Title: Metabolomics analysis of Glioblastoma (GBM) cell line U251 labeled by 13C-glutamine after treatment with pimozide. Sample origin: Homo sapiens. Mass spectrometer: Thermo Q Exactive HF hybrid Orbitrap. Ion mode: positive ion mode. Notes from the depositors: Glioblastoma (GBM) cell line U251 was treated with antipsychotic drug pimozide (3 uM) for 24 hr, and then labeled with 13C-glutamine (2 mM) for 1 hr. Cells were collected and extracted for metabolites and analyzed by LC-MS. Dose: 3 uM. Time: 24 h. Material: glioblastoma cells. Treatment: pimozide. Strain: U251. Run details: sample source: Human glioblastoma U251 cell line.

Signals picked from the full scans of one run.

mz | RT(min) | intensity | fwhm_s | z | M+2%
141.065 | 1.63 | 4.6e6 | 1 | - | -
178.086 | 1.63 | 3.7e6 | 1 | - | -
189.087 | 1.63 | 2.7e6 | 1 | - | -
361.183 | 1.63 | 2.4e6 | 1 | - | -
161.037 | 1.63 | 2.4e6 | 1 | - | -
156.101 | 1.63 | 2.1e6 | 1 | - | -
176.055 | 1.63 | 1.9e6 | 1 | - | -
348.069 | 1.63 | 1.8e6 | 1 | - | -
371.112 | 1.63 | 1.7e6 | 1 | - | -
203.138 | 1.63 | 1.7e6 | 1 | - | -
471.183 | 1.63 | 1.6e6 | 1 | - | -
233.113 | 1.63 | 1.6e6 | 1 | - | -
164.037 | 1.63 | 1.4e6 | 1 | - | -
204.123 | 1.64 | 1.3e8 | 1 | 1 | 6
146.027 | 1.64 | 1.1e8 | 1 | 1 | 5
332.561 | 1.64 | 2.2e7 | 1 | 2 | -
100.021 | 1.64 | 5.3e6 | 1 | - | -
168.065 | 1.64 | 3.8e6 | 1 | - | -
256.086 | 1.64 | 3.6e6 | 1 | - | -
551.176 | 1.64 | 2.6e6 | 1 | - | -
556.191 | 1.64 | 1.7e6 | 1 | - | -
139.050 | 1.64 | 1.4e6 | 1 | - | -
150.058 | 1.64 | 1.9e8 | 1 | 1 | 5
133.031 | 1.64 | 4.4e7 | 1 | 1 | 6
104.053 | 1.64 | 8.9e6 | 1 | - | -
102.055 | 1.64 | 2.0e6 | 1 | - | -
308.090 | 1.64 | 4.8e8 | 1 | 1 | 4
313.107 | 1.64 | 3.1e8 | 1 | 1 | 4
311.101 | 1.64 | 1.2e7 | 1 | - | -
179.048 | 1.64 | 3.4e6 | 1 | - | -
620.189 | 1.64 | 1.7e7 | 1 | 1 | 12
615.172 | 1.64 | 1.4e7 | 1 | 1 | 15
625.205 | 1.64 | 5.5e6 | 1 | 1 | 7
77.646 | 1.64 | 3.1e6 | 1 | - | -
148.042 | 1.65 | 2.4e7 | 1 | 1 | -
312.104 | 1.65 | 1.0e7 | 1 | - | -
647.187 | 1.65 | 1.5e6 | 1 | - | -
330.072 | 1.65 | 4.9e7 | 2 | 1 | 4
335.089 | 1.65 | 3.1e7 | 2 | 1 | 4
346.046 | 1.65 | 5.4e6 | 1 | 1 | 12
642.170 | 1.65 | 4.3e6 | 1 | 1 | 16
351.062 | 1.65 | 3.5e6 | 2 | - | -
637.154 | 1.65 | 3.4e6 | 1 | 1 | 14
60.044 | 1.65 | 3.8e6 | 35 | - | -
242.641 | 1.65 | 2.2e6 | 3 | 2 | -
184.073 | 1.65 | 1.8e6 | 2 | - | -
352.053 | 1.66 | 4.7e6 | 1 | 1 | -
357.070 | 1.66 | 2.8e6 | 1 | - | -
258.109 | 1.66 | 5.9e6 | 2 | 1 | -
219.097 | 1.66 | 4.3e6 | 2 | 1 | -
215.125 | 1.66 | 2.8e6 | 2 | - | -
194.117 | 1.66 | 1.7e6 | 17 | - | -
156.138 | 1.66 | 1.4e6 | 16 | - | -
241.079 | 1.66 | 5.8e6 | 1 | 1 | -
132.076 | 1.66 | 2.4e7 | 12 | 1 | -
102.091 | 1.69 | 4.0e6 | 2 | 1 | -
80.948 | 1.70 | 2.2e6 | 18 | - | -
123.055 | 1.71 | 1.0e7 | 4 | 1 | -
114.091 | 1.73 | 4.7e8 | 3 | 1 | -
227.175 | 1.73 | 1.7e7 | 2 | 1 | 1
136.073 | 1.73 | 5.6e6 | 3 | 1 | -
96.080 | 1.73 | 1.4e6 | 3 | - | -
115.088 | 1.73 | 1.4e6 | 3 | - | -
236.998 | 1.74 | 1.5e6 | 4 | - | -
100.075 | 1.93 | 2.5e6 | 5 | - | -
130.159 | 2.06 | 1.5e6 | 7 | 1 | -
195.122 | 2.08 | 2.3e6 | 4 | - | -
79.021 | 2.13 | 4.3e6 | 7 | - | -
146.092 | 2.16 | 1.7e6 | 19 | - | -
223.096 | 2.21 | 2.7e6 | 1 | 1 | -
151.096 | 2.21 | 2.3e6 | 1 | 1 | -
245.078 | 2.21 | 1.6e6 | 1 | 1 | -
149.023 | 2.21 | 5.6e6 | 1 | 1 | -
173.078 | 2.21 | 2.5e6 | 1 | 1 | -
130.159 | 2.23 | 3.3e6 | 1 | 1 | -
123.055 | 2.23 | 2.4e7 | 2 | 1 | -
150.058 | 2.24 | 9.7e6 | 13 | 1 | 5
133.031 | 2.24 | 2.3e6 | 14 | 1 | -
226.180 | 2.27 | 1.6e7 | 3 | 1 | 1
244.190 | 2.28 | 2.5e7 | 3 | 1 | 2
266.172 | 2.28 | 1.3e7 | 3 | 1 | 1
282.146 | 2.28 | 3.1e6 | 3 | 1 | 7
61.028 | 2.29 | 2.2e6 | 10 | - | -
146.027 | 2.35 | 5.2e6 | 17 | 1 | -
148.042 | 2.35 | 1.5e6 | 16 | 1 | -
204.123 | 2.35 | 9.1e6 | 16 | - | -
129.052 | 2.40 | 2.6e6 | 2 | 1 | -
212.164 | 2.41 | 4.6e6 | 1 | 1 | 1
252.156 | 2.41 | 4.1e6 | 1 | 1 | 2
230.175 | 2.41 | 5.2e6 | 1 | 1 | 1
246.169 | 2.43 | 4.1e6 | 2 | 1 | 2
198.149 | 2.44 | 4.8e6 | 2 | 1 | 1
216.159 | 2.44 | 3.6e6 | 2 | 1 | 1
238.141 | 2.44 | 3.5e6 | 2 | 1 | 2
308.090 | 2.47 | 2.6e7 | 16 | 1 | 4
313.107 | 2.47 | 1.7e7 | 16 | 1 | 4
330.072 | 2.47 | 4.2e6 | 16 | 1 | 5
335.089 | 2.48 | 2.7e6 | 16 | - | -
257.099 | 2.48 | 1.6e6 | 3 | - | -
122.096 | 2.50 | 1.5e6 | 12 | - | -
170.081 | 2.52 | 1.3e7 | 13 | 1 | -
232.154 | 2.53 | 2.6e6 | 6 | 1 | -
156.076 | 2.56 | 3.4e6 | 12 | - | -
132.102 | 3.44 | 1.2e8 | 5 | 1 | -
86.096 | 3.44 | 2.3e7 | 5 | 1 | -
182.081 | 3.48 | 5.0e7 | 8 | - | -
165.054 | 3.48 | 7.9e6 | 8 | 1 | 1
147.044 | 3.48 | 1.4e6 | 8 | - | -
183.084 | 3.48 | 5.0e6 | 8 | 1 | -
119.049 | 3.49 | 1.5e6 | 8 | - | -
136.075 | 3.49 | 7.7e6 | 8 | 1 | -
123.044 | 3.49 | 2.7e6 | 8 | - | -
322.076 | 3.53 | 1.1e7 | 8 | 1 | 3
344.058 | 3.53 | 2.3e6 | 9 | 1 | -
156.076 | 3.69 | 4.0e6 | 11 | 1 | -
170.081 | 3.73 | 1.9e7 | 11 | - | -
171.084 | 3.74 | 1.6e6 | 11 | - | -
132.102 | 3.79 | 1.4e8 | 14 | 1 | -
86.096 | 3.79 | 2.1e7 | 15 | 1 | -
354.134 | 4.01 | 2.1e6 | 11 | 1 | 5
349.117 | 4.06 | 3.4e6 | 11 | - | -
182.081 | 4.15 | 4.1e7 | 11 | 1 | 1
165.054 | 4.15 | 6.2e6 | 11 | 1 | -
136.075 | 4.15 | 6.0e6 | 11 | 1 | -
309.591 | 4.15 | 2.5e6 | 19 | 2 | -
307.083 | 4.15 | 1.8e6 | 17 | 2 | -
123.044 | 4.16 | 2.3e6 | 11 | - | -
61.028 | 4.17 | 1.7e6 | 5 | - | -
618.173 | 4.19 | 1.6e6 | 15 | 1 | -
130.159 | 4.23 | 3.7e6 | 3 | 1 | -
246.152 | 4.27 | 3.0e6 | 4 | 1 | 7
176.037 | 4.30 | 2.8e6 | 5 | - | -
246.169 | 4.30 | 2.0e7 | 1 | 1 | 1
462.235 | 4.30 | 1.9e6 | 1 | 1 | 8
230.247 | 4.30 | 1.6e6 | 1 | 1 | -
244.154 | 4.31 | 1.8e6 | 1 | 1 | -
232.154 | 4.31 | 7.9e7 | 1 | 1 | -
234.161 | 4.31 | 2.7e7 | 1 | 1 | 14
122.096 | 4.31 | 1.8e7 | 1 | 1 | -
274.274 | 4.31 | 2.4e6 | 1 | 1 | -
218.138 | 4.33 | 5.6e7 | 1 | 1 | 1
102.128 | 4.34 | 6.3e6 | 4 | 1 | -
246.152 | 4.41 | 1.7e6 | 4 | 1 | -
322.076 | 4.45 | 7.9e6 | 11 | - | -
344.058 | 4.45 | 1.4e6 | 10 | - | -
160.133 | 4.47 | 1.6e6 | 5 | 1 | -
105.104 | 4.47 | 1.5e6 | 9 | - | -
104.107 | 4.48 | 3.7e8 | 9 | 1 | -
204.123 | 4.49 | 2.4e6 | 4 | 1 | -
146.027 | 4.51 | 2.1e7 | 7 | - | -
86.096 | 4.51 | 1.5e6 | 3 | 1 | -
760.580 | 4.60 | 4.0e6 | 3 | 1 | 14
758.564 | 4.60 | 2.9e6 | 3 | 1 | -
786.596 | 4.60 | 2.3e6 | 4 | 1 | 21
61.028 | 4.62 | 6.3e6 | 13 | 1 | -
732.551 | 4.62 | 3.6e6 | 3 | 1 | 30
290.268 | 4.75 | 1.5e6 | 1 | 1 | -
703.571 | 4.75 | 1.5e6 | 1 | 1 | 13
190.089 | 4.75 | 1.5e6 | 2 | 1 | 6
298.096 | 4.77 | 1.6e7 | 1 | 1 | 4
220.117 | 4.81 | 5.6e8 | 2 | 1 | 1
242.099 | 4.81 | 1.1e8 | 2 | 1 | 1
461.210 | 4.81 | 3.6e7 | 2 | 1 | 4
258.073 | 4.81 | 9.3e6 | 2 | 1 | 6
202.107 | 4.81 | 7.8e6 | 2 | 1 | -
184.096 | 4.81 | 2.9e6 | 2 | - | -
61.028 | 4.82 | 3.3e6 | 4 | - | -
524.370 | 4.83 | 5.4e6 | 2 | 1 | 6
522.355 | 4.85 | 4.6e6 | 2 | 1 | -
496.339 | 4.86 | 6.9e6 | 2 | 1 | 5
300.289 | 4.86 | 1.5e6 | 2 | 1 | -
263.084 | 4.94 | 1.4e6 | 4 | - | -
252.109 | 4.95 | 4.9e6 | 3 | 1 | 1
218.138 | 5.03 | 1.7e6 | 19 | 1 | -
135.066 | 5.05 | 1.6e6 | 4 | - | -
355.062 | 5.13 | 2.1e6 | 2 | 1 | 4
349.117 | 5.14 | 2.7e6 | 8 | 1 | 4
354.133 | 5.14 | 1.7e6 | 8 | 1 | 5
258.108 | 5.19 | 2.5e6 | 3 | 1 | 2
268.103 | 5.27 | 9.5e7 | 3 | 1 | 1
136.061 | 5.27 | 3.6e6 | 4 | 1 | -
205.126 | 5.28 | 1.4e6 | 14 | - | -
204.123 | 5.30 | 1.4e7 | 14 | - | -
241.203 | 5.30 | 1.5e6 | 3 | 2 | -
524.298 | 5.34 | 2.2e6 | 3 | 1 | -
207.112 | 5.39 | 4.3e6 | 3 | - | -
263.096 | 5.42 | 1.4e6 | 5 | 1 | -
173.128 | 5.47 | 4.3e6 | 5 | 1 | -
136.061 | 5.55 | 2.1e7 | 3 | 1 | -
148.042 | 5.57 | 7.4e6 | 7 | 1 | 5
137.046 | 5.72 | 5.7e6 | 3 | 1 | -
269.088 | 5.72 | 2.6e6 | 3 | 1 | -
307.043 | 5.72 | 1.9e6 | 4 | - | -
291.070 | 5.73 | 4.1e6 | 3 | 1 | 2
212.053 | 5.73 | 2.5e6 | 4 | 1 | 1
159.113 | 5.78 | 2.7e6 | 5 | 1 | -
158.154 | 5.78 | 1.5e6 | 3 | 1 | -
120.081 | 5.81 | 1.3e8 | 3 | 1 | -
103.054 | 5.81 | 1.2e7 | 3 | 1 | -
131.049 | 5.81 | 3.0e6 | 3 | 1 | -
